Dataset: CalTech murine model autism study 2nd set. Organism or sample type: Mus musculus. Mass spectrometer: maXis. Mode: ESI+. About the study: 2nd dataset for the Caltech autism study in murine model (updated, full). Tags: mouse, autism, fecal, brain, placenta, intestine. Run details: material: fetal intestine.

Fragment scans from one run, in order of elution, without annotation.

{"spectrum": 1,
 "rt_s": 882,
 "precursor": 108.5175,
 "masses": [75.984, 78.000, 79.938, 85.005, 86.007, 86.026, 87.004, 88.103, 90.950, 95.010, 96.009, 98.013, 100.013, 101.078, 104.036, 105.014, 106.014, 106.990],
 "heights": [7, 4, 4, 5, 21, 6, 82, 4, 11, 17, 76, 100, 6, 6, 6, 12, 10, 5]}

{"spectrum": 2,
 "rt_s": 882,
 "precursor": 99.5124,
 "masses": [87.005, 88.004, 90.947, 92.948, 93.003, 96.010, 97.009, 98.007],
 "heights": [40, 36, 5, 5, 4, 42, 100, 22]}

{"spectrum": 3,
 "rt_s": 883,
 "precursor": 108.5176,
 "masses": [77.999, 86.005, 87.005, 89.120, 95.012, 96.009, 98.015, 99.012, 99.947, 103.126, 104.026, 105.014],
 "heights": [6, 10, 100, 4, 9, 63, 40, 8, 6, 5, 5, 12]}

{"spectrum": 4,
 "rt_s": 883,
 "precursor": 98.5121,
 "masses": [79.001, 86.007, 86.989, 87.004, 88.003, 88.020, 88.083, 90.946, 92.948, 96.010, 97.010],
 "heights": [7, 19, 10, 76, 33, 14, 5, 9, 15, 100, 92]}

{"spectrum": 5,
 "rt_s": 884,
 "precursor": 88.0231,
 "masses": [74.940, 78.000, 85.008, 85.987, 86.006, 86.024],
 "heights": [50, 100, 74, 67, 63, 46]}

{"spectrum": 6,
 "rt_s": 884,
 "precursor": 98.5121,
 "masses": [77.999, 87.004, 88.007, 94.997, 95.012, 96.010, 96.094, 97.009],
 "heights": [5, 64, 11, 6, 9, 100, 4, 40]}

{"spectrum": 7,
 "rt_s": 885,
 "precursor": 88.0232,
 "masses": [74.938, 77.998, 85.966, 86.005],
 "heights": [21, 29, 26, 100]}

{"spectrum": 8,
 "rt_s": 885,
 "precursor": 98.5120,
 "masses": [86.007, 87.004, 88.005, 88.024, 95.014, 96.010, 97.010],
 "heights": [5, 98, 7, 6, 5, 100, 17]}

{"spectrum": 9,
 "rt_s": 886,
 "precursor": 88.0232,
 "masses": [77.998, 82.993, 85.013, 86.007],
 "heights": [31, 14, 19, 100]}

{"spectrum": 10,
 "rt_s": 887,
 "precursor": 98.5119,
 "masses": [77.998, 86.007, 87.004, 90.948, 95.012, 96.009, 97.010],
 "heights": [5, 5, 80, 6, 5, 100, 4]}

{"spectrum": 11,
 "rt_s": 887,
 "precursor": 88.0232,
 "masses": [77.002, 77.998, 86.006, 86.058],
 "heights": [14, 38, 100, 6]}

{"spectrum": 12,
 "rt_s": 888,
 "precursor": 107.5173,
 "masses": [78.000, 86.006, 95.012, 95.030, 96.010, 98.014, 100.063],
 "heights": [26, 100, 72, 22, 64, 43, 9]}

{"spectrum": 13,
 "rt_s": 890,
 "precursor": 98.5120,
 "masses": [77.999, 86.007, 87.004, 90.948, 95.010, 96.009, 97.011],
 "heights": [5, 8, 100, 4, 4, 98, 4]}

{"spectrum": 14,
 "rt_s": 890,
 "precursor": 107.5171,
 "masses": [77.002, 77.996, 86.008, 87.005, 88.996, 90.949, 93.021, 95.011, 96.010, 96.940, 97.948, 98.015, 98.886, 98.961, 99.012, 101.018, 104.017, 105.014],
 "heights": [32, 16, 39, 100, 14, 14, 53, 35, 53, 11, 8, 19, 9, 13, 22, 15, 11, 9]}

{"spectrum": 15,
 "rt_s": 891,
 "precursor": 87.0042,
 "masses": [74.936, 77.003, 87.003],
 "heights": [9, 13, 100]}

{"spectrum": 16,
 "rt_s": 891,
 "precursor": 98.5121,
 "masses": [86.005, 87.004, 90.948, 95.012, 96.009],
 "heights": [4, 88, 8, 6, 100]}

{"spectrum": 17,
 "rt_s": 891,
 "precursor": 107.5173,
 "masses": [83.009, 86.006, 87.005, 88.950, 90.948, 93.005, 93.021, 93.989, 95.011, 96.010, 97.943, 98.018, 98.968, 104.015, 105.016, 105.029],
 "heights": [8, 87, 79, 11, 10, 16, 21, 18, 100, 28, 9, 13, 17, 17, 17, 17]}

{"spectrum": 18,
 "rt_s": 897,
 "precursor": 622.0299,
 "masses": [168.983, 182.967, 206.970, 210.923, 245.935, 246.922, 247.936, 248.975, 267.945, 287.948, 290.933, 309.956, 329.958, 331.957, 349.961, 373.955, 393.968, 413.979, 476.006, 523.725, 558.030, 622.030],
 "heights": [4, 4, 4, 3, 11, 7, 4, 3, 7, 6, 3, 9, 7, 11, 4, 4, 4, 8, 5, 3, 4, 100]}

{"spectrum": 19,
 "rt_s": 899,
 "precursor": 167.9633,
 "masses": [84.961, 90.945, 97.964, 102.970, 117.962, 120.981, 125.981, 128.947, 134.998, 139.961, 142.980, 143.975, 143.997, 162.006],
 "heights": [100, 11, 8, 8, 10, 7, 10, 14, 10, 7, 9, 12, 12, 8]}

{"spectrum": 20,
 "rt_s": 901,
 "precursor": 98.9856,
 "masses": [75.930, 78.000, 78.996, 79.009, 86.007, 87.005, 88.005, 90.946, 95.011, 96.009, 97.010],
 "heights": [5, 10, 6, 4, 22, 100, 16, 12, 4, 82, 65]}
